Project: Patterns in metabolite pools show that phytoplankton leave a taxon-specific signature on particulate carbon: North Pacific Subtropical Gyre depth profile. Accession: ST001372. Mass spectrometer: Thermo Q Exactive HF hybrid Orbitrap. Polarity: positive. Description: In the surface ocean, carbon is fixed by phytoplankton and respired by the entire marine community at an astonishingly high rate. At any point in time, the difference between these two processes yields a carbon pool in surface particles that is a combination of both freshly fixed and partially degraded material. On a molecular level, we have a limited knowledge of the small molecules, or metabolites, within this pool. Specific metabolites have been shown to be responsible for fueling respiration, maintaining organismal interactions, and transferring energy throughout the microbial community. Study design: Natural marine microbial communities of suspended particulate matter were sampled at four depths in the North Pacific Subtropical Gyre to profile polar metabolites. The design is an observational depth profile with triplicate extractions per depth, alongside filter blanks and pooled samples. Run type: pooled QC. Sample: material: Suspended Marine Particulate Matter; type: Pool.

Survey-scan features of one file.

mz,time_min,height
111.021,4.74,3.6e5
197.117,4.75,6.5e4
313.126,4.75,7.5e4
123.046,4.75,6.8e4
336.202,4.76,6.2e4
308.171,4.76,4.5e4
163.112,4.76,3.5e4
111.021,4.77,3.6e5
364.233,4.77,3.8e4
111.522,4.78,3.4e4
156.991,4.79,1.8e5
389.857,4.80,8.8e4
162.998,4.80,4.0e4
123.046,4.81,6.7e4
213.019,4.82,3.5e4
127.039,4.83,5.8e5
141.047,4.83,4.4e5
111.044,4.83,9.9e4
115.039,4.83,9.0e4
145.050,4.83,8.4e4
129.055,4.83,8.0e4
126.055,4.83,7.9e4
168.066,4.83,5.1e4
442.229,4.84,6.8e4
419.192,4.84,4.3e4
156.991,4.85,1.8e5
447.184,4.85,5.6e4
295.178,4.86,1.4e5
197.020,4.86,3.4e4
303.176,4.86,3.8e4
123.046,4.87,6.8e4
188.564,4.90,1.7e5
123.046,4.90,6.3e4
135.097,4.91,2.7e5
216.096,4.91,8.9e4
548.272,4.92,6.8e4
134.090,4.92,2.2e5
356.693,4.92,3.7e4
111.522,4.92,3.5e4
318.182,4.92,3.5e4
197.020,4.93,3.4e4
237.083,4.94,3.4e4
182.108,4.94,2.9e5
151.055,4.94,2.4e5
133.084,4.94,1.7e5
306.081,4.94,1.3e5
171.568,4.95,4.0e5
111.021,4.95,3.6e5
134.090,4.95,3.5e5
180.094,4.95,2.0e5
156.991,4.95,2.0e5
317.075,4.95,7.7e4
172.070,4.95,4.6e4
277.056,4.95,3.9e4
296.052,4.95,3.6e4
136.103,4.96,1.6e5
265.055,4.96,8.2e4
301.102,4.96,3.8e4
180.096,4.97,1.3e5
213.019,4.97,4.5e4
151.092,4.97,3.9e5
111.044,4.97,3.5e5
109.029,4.97,1.6e5
115.039,4.97,9.6e4
129.055,4.97,9.5e4
150.085,4.97,9.5e4
99.045,4.97,8.4e4
145.050,4.97,6.7e4
123.097,4.97,3.9e4
141.047,4.98,1.6e5
123.046,4.98,7.3e4
111.021,4.99,3.5e5
214.115,4.99,3.6e4
336.192,4.99,3.4e4
313.155,4.99,8.0e4
111.021,5.01,3.1e5
532.297,5.02,6.4e5
537.253,5.02,1.9e5
177.055,5.02,4.3e4
416.251,5.02,4.2e4
368.161,5.02,3.9e4
391.227,5.02,3.4e4
560.329,5.02,1.5e5
515.271,5.02,1.4e5
197.020,5.03,3.4e4
188.564,5.04,1.6e5
111.021,5.05,3.7e5
141.047,5.05,1.6e5
111.021,5.08,3.6e5
489.936,5.10,1.3e5
438.751,5.10,4.8e4
197.020,5.10,3.4e4
123.046,5.11,7.7e4
175.573,5.12,3.6e4
245.139,5.12,8.6e4
332.171,5.13,3.8e4
480.601,5.13,1.1e5
195.082,5.13,8.1e4
123.046,5.15,8.4e4
213.019,5.16,4.1e4
188.564,5.18,1.5e5
371.132,5.18,5.1e4
318.182,5.18,5.0e4
366.176,5.18,4.5e4
111.021,5.20,3.7e5
123.046,5.21,8.1e4
136.062,5.22,6.2e5
111.021,5.22,3.5e5
188.564,5.22,1.5e5
145.050,5.22,3.8e4
213.019,5.22,4.9e4
156.991,5.24,2.0e5
127.039,5.27,4.0e5
141.047,5.27,2.2e5
448.717,5.27,7.4e4
115.039,5.27,4.8e4
129.055,5.27,4.6e4
95.050,5.28,6.4e5
123.046,5.29,8.5e4
111.021,5.30,3.7e5
433.248,5.30,6.3e4
656.350,5.32,6.1e4
150.085,5.33,1.7e5
94.546,5.33,1.1e5
401.181,5.33,5.0e4
233.079,5.34,1.2e5
149.060,5.34,9.3e4
125.038,5.35,7.1e4
156.991,5.36,2.0e5
124.041,5.36,6.4e4
211.097,5.36,4.4e4
126.006,5.36,4.3e4
182.033,5.36,3.7e4
188.564,5.36,1.6e5
165.070,5.36,3.5e4
123.046,5.37,8.6e4
123.049,5.37,5.4e5
94.546,5.38,1.3e5
165.068,5.38,7.0e4
111.021,5.39,4.0e5
95.044,5.39,1.5e5
151.035,5.40,4.5e5
151.092,5.40,1.8e5
192.062,5.40,1.2e5
188.564,5.40,1.7e5
111.021,5.41,3.9e5
127.039,5.42,2.5e5
141.047,5.42,2.5e5
216.096,5.42,8.7e4
126.055,5.42,6.0e4
129.055,5.42,4.8e4
115.039,5.42,4.8e4
166.065,5.43,7.4e4
94.547,5.45,1.1e5
134.090,5.45,3.5e4
188.564,5.46,1.7e5
141.047,5.46,1.7e5
111.021,5.47,3.6e5
156.991,5.47,1.9e5
123.046,5.47,8.7e4
363.228,5.47,4.8e4
599.838,5.49,3.6e4
468.245,5.49,3.5e4
111.021,5.50,3.7e5
156.991,5.50,2.0e5
123.049,5.50,5.7e5
136.022,5.51,1.5e5
123.046,5.51,9.2e4
216.096,5.51,6.9e4
663.868,5.52,9.7e4
489.234,5.53,4.5e4
400.240,5.54,5.8e4
552.302,5.54,4.4e4
188.564,5.56,1.7e5
156.991,5.56,1.9e5
540.302,5.57,4.4e4
127.039,5.58,2.3e5
141.047,5.58,1.4e5
472.770,5.58,5.2e4
521.807,5.59,5.6e4
339.158,5.59,3.5e4
156.991,5.60,1.8e5
410.203,5.62,1.1e5
415.158,5.62,1.0e5
656.350,5.62,7.1e4
604.318,5.62,5.4e4
438.234,5.62,3.7e4
123.046,5.62,9.2e4
141.047,5.64,1.3e5
94.547,5.64,5.3e4
243.088,5.65,4.9e4
249.095,5.65,4.2e4
156.991,5.67,1.8e5
453.344,5.67,1.0e5
123.046,5.67,9.6e4
498.402,5.68,3.9e4
156.991,5.68,1.8e5
127.039,5.68,1.6e5
126.055,5.68,5.7e4
141.047,5.70,2.6e5
438.234,5.70,3.8e4
410.202,5.71,1.1e5
415.158,5.71,9.4e4
274.090,5.71,9.9e4
190.058,5.71,4.2e4
216.096,5.72,1.1e5
188.564,5.73,2.6e5
123.046,5.73,9.1e4
175.535,5.73,4.6e4
196.550,5.73,1.1e5
209.077,5.73,9.7e4
357.152,5.74,4.4e4
214.116,5.74,3.8e4
282.076,5.74,3.4e4
352.197,5.75,1.0e5
286.201,5.75,4.0e4
683.806,5.77,3.6e4
123.046,5.77,9.5e4
231.116,5.78,1.4e5
141.047,5.79,1.3e5
156.991,5.81,2.0e5
487.219,5.81,4.3e4
123.046,5.82,1.0e5
111.021,5.82,3.8e5
479.179,5.82,8.2e4
494.297,5.83,3.9e4
156.991,5.85,1.8e5
189.055,5.87,5.3e4
136.062,5.87,6.7e5
141.047,5.87,2.7e5
216.096,5.88,8.4e4
214.064,5.89,3.6e4
156.991,5.90,1.8e5
297.189,5.91,4.3e4
123.046,5.92,8.9e4
231.116,5.94,1.2e5
442.259,5.94,8.6e4
552.302,5.95,5.7e4
453.344,5.96,1.8e5
498.402,5.96,3.8e4
533.070,5.96,3.6e4
156.991,5.97,2.0e5
227.175,5.97,5.7e4
475.326,5.97,4.4e4
131.035,5.97,3.9e4
185.558,5.97,5.9e4
209.081,5.98,2.3e5
197.065,5.98,4.7e4
519.242,5.98,1.5e5
232.097,5.98,9.8e4
514.287,5.99,4.4e5
497.260,6.00,1.1e5
542.318,6.00,7.2e4
188.564,6.02,1.8e5
220.133,6.02,4.7e4
123.046,6.03,1.1e5
141.047,6.04,3.0e5
156.991,6.04,1.8e5
145.050,6.05,3.4e4
127.039,6.08,3.9e5
123.046,6.08,1.1e5
111.044,6.08,8.0e4
99.045,6.08,6.7e4
126.055,6.08,5.5e4
111.021,6.10,3.8e5
320.171,6.10,6.6e4
156.991,6.12,1.9e5
477.306,6.12,3.5e4
670.365,6.13,4.3e4
171.035,6.15,6.1e4
123.046,6.15,1.1e5
240.139,6.15,3.8e4
131.035,6.18,4.0e4
288.217,6.18,4.2e4
188.564,6.21,1.5e5
111.021,6.22,3.6e5
188.564,6.22,2.0e5
156.991,6.23,1.8e5
508.276,6.23,3.4e4
236.165,6.24,3.7e4
127.039,6.24,2.3e5
218.157,6.24,2.0e5
216.096,6.24,9.0e4
144.138,6.24,5.0e4
201.146,6.24,3.8e4
123.046,6.25,1.3e5
111.021,6.25,3.4e5
675.305,6.25,4.2e4
131.035,6.27,4.3e4
127.039,6.28,2.3e5
115.039,6.28,4.3e4
183.989,6.29,1.9e5
566.428,6.29,1.8e5
611.486,6.29,5.6e4
167.994,6.29,2.3e5
283.718,6.29,1.7e5
588.410,6.29,3.7e4
141.047,6.31,2.4e5
156.991,6.31,1.8e5
131.035,6.31,4.1e4
188.564,6.34,1.8e5
213.019,6.36,4.9e4
111.021,6.37,3.3e5
216.160,6.37,6.3e4
198.149,6.37,6.2e4
296.141,6.37,4.3e4
624.360,6.38,5.4e4
141.047,6.41,3.4e5
188.564,6.41,1.6e5
111.044,6.42,2.3e5
231.116,6.42,1.9e5
129.055,6.42,1.5e5
99.045,6.42,1.2e5
115.039,6.42,1.1e5
126.055,6.42,9.3e4
104.071,6.42,9.1e4
145.050,6.42,8.0e4
143.034,6.42,7.3e4
168.066,6.42,6.8e4
113.024,6.42,6.5e4
110.060,6.42,6.3e4
156.991,6.43,1.7e5
123.046,6.44,1.2e5
131.035,6.44,4.0e4
111.021,6.44,3.6e5
156.991,6.48,1.7e5
111.021,6.49,3.3e5
184.170,6.49,1.8e5
188.564,6.49,1.6e5
213.018,6.49,3.6e4
156.991,6.52,1.8e5
591.263,6.54,2.9e5
569.281,6.54,1.6e5
188.564,6.54,1.5e5
614.339,6.54,1.0e5
151.075,6.54,3.7e4
304.117,6.55,3.3e4
140.015,6.56,4.3e4
141.047,6.63,2.4e5
111.541,6.63,1.0e5
98.061,6.63,9.4e4
185.024,6.63,7.6e4
101.060,6.63,7.4e4
138.055,6.63,4.2e4
158.961,6.63,6.6e5
152.036,6.63,6.3e5
158.986,6.63,5.9e5
125.986,6.63,5.1e5
184.986,6.63,4.8e5
144.982,6.63,4.3e5
270.910,6.63,3.0e5
141.984,6.63,2.8e5
188.564,6.63,1.7e5
146.980,6.63,1.6e5
118.087,6.63,1.3e5
137.988,6.63,1.3e5
143.011,6.63,1.1e5
173.079,6.63,9.0e4
171.006,6.63,8.4e4
160.984,6.63,6.0e4
207.018,6.63,5.8e4
236.072,6.63,4.8e4
111.537,6.63,4.4e4
132.102,6.63,4.0e4
190.983,6.64,5.5e5
182.033,6.64,4.7e5
185.115,6.64,4.5e5
165.068,6.64,4.0e5
275.889,6.64,3.0e5
287.397,6.64,2.9e5
215.983,6.64,2.9e5
141.051,6.64,2.5e5
104.031,6.64,2.4e5
181.015,6.64,2.3e5
111.522,6.64,2.2e5
132.035,6.64,2.1e5
115.557,6.64,2.1e5
217.105,6.64,2.0e5
186.956,6.64,2.0e5
184.030,6.64,1.8e5
226.012,6.64,1.7e5
186.981,6.64,1.6e5
102.533,6.64,1.5e5
111.520,6.64,1.4e5
113.017,6.64,1.4e5
90.507,6.64,1.3e5
95.546,6.64,1.3e5
128.951,6.64,1.1e5
198.017,6.64,1.1e5
181.072,6.64,9.4e4
133.033,6.64,8.6e4
183.010,6.64,8.4e4
112.520,6.64,8.3e4
103.032,6.64,8.3e4
133.530,6.64,7.8e4
228.008,6.64,6.8e4
180.575,6.64,6.6e4
126.006,6.64,6.6e4
189.985,6.64,6.5e4
189.980,6.64,5.5e4
